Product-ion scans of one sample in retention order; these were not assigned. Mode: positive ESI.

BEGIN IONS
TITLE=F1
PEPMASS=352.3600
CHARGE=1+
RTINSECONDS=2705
81.0703 6
151.1403 21
155.0631 6
198.2450 7
208.2453 8
239.2307 7
253.8595 6
279.3277 10
282.1932 22
335.3802 100
END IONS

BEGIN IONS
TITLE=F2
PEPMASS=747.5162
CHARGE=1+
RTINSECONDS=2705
184.0731 100
185.0766 15
564.4670 19
END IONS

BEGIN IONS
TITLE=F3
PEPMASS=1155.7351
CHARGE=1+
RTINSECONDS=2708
455.3554 29
503.5816 36
740.8896 25
793.6852 26
827.6611 25
835.3740 23
841.8423 37
848.1536 22
981.7562 21
1137.9471 100
END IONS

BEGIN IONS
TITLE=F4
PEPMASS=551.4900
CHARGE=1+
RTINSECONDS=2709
121.1291 22
123.1053 29
135.1354 31
137.1459 31
220.2796 35
240.3022 100
293.3434 27
294.3601 24
532.7863 26
533.6816 45
END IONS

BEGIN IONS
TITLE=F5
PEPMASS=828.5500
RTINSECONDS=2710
643.7722 80
669.5992 18
687.9525 17
741.1448 12
741.8517 22
770.8398 15
792.9655 11
794.8961 17
810.8315 100
811.7999 33
END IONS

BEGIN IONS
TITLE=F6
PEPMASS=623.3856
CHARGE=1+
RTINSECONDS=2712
399.1354 9
455.1977 57
511.2606 100
567.3227 24
END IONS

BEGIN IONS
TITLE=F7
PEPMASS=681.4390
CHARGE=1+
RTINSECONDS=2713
184.1306 19
227.2507 15
424.4757 100
425.4695 16
569.6578 97
623.8197 18
625.5725 33
635.7815 14
662.8077 15
663.8018 48
END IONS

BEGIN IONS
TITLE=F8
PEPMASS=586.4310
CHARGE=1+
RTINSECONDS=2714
106.9130 42
123.1164 50
166.1224 100
264.0977 40
316.1657 72
320.1205 50
341.3132 43
341.3606 51
342.3678 45
474.2783 74
END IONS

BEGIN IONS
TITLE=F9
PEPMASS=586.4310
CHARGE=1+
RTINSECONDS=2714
320.2877 38
523.7040 10
528.6828 18
530.6495 35
544.5986 9
550.8840 20
554.6906 8
567.7447 31
568.7689 100
569.6879 59
END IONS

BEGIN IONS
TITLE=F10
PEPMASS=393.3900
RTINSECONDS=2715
151.1754 25
179.1672 22
253.2817 23
267.2949 26
281.2548 22
309.3286 32
323.3518 20
335.2854 23
337.3851 26
376.3416 100
END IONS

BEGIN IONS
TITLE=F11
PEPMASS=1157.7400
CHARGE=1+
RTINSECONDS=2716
227.2001 29
228.2040 9
255.2314 100
256.2348 38
283.2628 27
284.2663 11
END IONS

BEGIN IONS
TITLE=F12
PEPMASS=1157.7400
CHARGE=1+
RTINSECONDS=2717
255.3139 100
256.3017 47
284.3282 27
516.5790 3
559.6925 4
648.6773 4
736.8228 4
887.0247 3
1140.9706 38
END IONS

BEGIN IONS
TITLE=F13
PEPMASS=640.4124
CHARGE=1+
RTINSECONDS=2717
550.8825 12
559.7579 16
577.7038 30
582.7283 21
584.5661 28
604.8851 12
605.7806 13
621.9752 27
622.7667 100
623.7106 84
END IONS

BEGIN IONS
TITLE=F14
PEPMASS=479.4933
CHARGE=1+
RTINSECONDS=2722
140.1348 100
210.2682 3
404.7116 3
406.4555 4
420.6985 3
421.4558 5
423.4287 23
434.4573 20
462.5464 10
END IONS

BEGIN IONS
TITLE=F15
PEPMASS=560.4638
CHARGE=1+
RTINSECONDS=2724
138.1456 12
251.2803 16
363.3967 100
389.4570 10
448.4928 96
486.5830 49
500.5686 24
541.6527 11
542.6439 24
543.6555 9
END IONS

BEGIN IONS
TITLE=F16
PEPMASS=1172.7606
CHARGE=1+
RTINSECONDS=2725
341.0118 47
540.9141 36
550.4642 100
577.7117 44
916.9355 43
1066.5658 43
1075.7004 39
1086.1139 38
1144.8868 38
1156.0659 58
END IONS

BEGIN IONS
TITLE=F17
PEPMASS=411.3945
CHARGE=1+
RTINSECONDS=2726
115.1211 100
153.1738 13
171.1459 58
185.2047 57
200.1760 37
201.2202 6
217.0605 5
243.2533 26
355.3965 55
394.4763 9
END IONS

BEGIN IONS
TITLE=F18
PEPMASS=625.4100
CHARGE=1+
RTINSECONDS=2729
251.1424 12
387.2893 11
411.3939 9
503.5367 8
515.5079 33
517.5153 39
533.4757 45
568.5190 14
569.4885 47
607.5748 100
END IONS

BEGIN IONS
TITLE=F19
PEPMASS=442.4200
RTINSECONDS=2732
283.2631 2
284.2666 6
285.2698 3
300.2896 4
301.2931 11
302.2957 5
340.3210 7
341.3241 25
342.3271 20
442.4162 100
END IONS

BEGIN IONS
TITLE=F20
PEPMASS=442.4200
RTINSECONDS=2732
184.2164 28
303.7932 5
316.3888 3
326.3948 8
327.4061 15
343.1128 100
344.0338 5
357.3336 4
387.4542 5
423.5099 31
END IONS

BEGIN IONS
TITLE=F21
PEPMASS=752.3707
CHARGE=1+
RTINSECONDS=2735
184.1114 100
390.4231 29
691.7001 25
692.6780 60
693.6226 33
718.8005 28
719.7451 82
720.7827 71
733.8921 38
734.8375 66
END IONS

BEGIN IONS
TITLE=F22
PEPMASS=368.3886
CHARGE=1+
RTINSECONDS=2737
81.1115 22
111.1515 43
116.1433 13
125.1470 19
156.9428 14
172.1024 25
215.2346 15
285.3194 88
338.6960 28
340.3410 100
END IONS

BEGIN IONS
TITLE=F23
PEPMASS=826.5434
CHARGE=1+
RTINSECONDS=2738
184.1415 53
514.0420 19
641.8259 28
714.7560 16
739.8068 18
741.7349 18
766.7959 15
793.0554 19
808.8009 100
809.7114 20
END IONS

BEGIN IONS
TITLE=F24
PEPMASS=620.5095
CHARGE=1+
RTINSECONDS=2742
227.2774 100
227.9414 15
602.7784 5
603.6724 11
END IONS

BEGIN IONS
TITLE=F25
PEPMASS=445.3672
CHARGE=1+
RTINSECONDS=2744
132.1383 100
314.3415 36
445.3649 10
END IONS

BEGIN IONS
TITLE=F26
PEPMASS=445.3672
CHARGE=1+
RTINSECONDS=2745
132.1246 100
139.1751 5
161.2055 12
207.2492 26
287.2316 3
307.3408 4
315.1169 14
417.4858 3
429.2762 32
END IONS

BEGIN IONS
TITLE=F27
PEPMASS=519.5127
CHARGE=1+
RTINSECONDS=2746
123.1094 5
137.1721 4
151.1475 14
413.5087 4
500.7560 3
501.6785 100
502.5709 5
END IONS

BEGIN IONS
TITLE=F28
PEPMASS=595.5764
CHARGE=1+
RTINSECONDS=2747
159.1081 10
215.2257 11
231.2142 14
309.2039 12
535.5995 16
537.6700 14
539.4289 100
576.8617 12
577.6934 65
578.7685 24
END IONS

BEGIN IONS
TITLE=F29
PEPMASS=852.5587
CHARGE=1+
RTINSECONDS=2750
287.0037 50
667.8372 23
740.8485 29
765.9001 21
792.8080 27
793.8121 19
794.9684 27
818.0101 21
818.8810 25
834.8450 100
END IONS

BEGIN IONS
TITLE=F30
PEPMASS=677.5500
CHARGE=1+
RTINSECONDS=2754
184.0732 100
185.0768 29
186.0775 12
END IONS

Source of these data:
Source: Homo sapiens
Mass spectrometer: LTQ Orbitrap Velos
Study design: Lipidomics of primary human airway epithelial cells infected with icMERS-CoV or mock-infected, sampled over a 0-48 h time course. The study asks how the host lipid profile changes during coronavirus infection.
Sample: time: 36 h; method: lipidomics LC-MS/MS positive mode, HSS T3 column, LTQ Orbitrap Velos; material: primary human airway epithelial cells; treatment: mock infection
Title: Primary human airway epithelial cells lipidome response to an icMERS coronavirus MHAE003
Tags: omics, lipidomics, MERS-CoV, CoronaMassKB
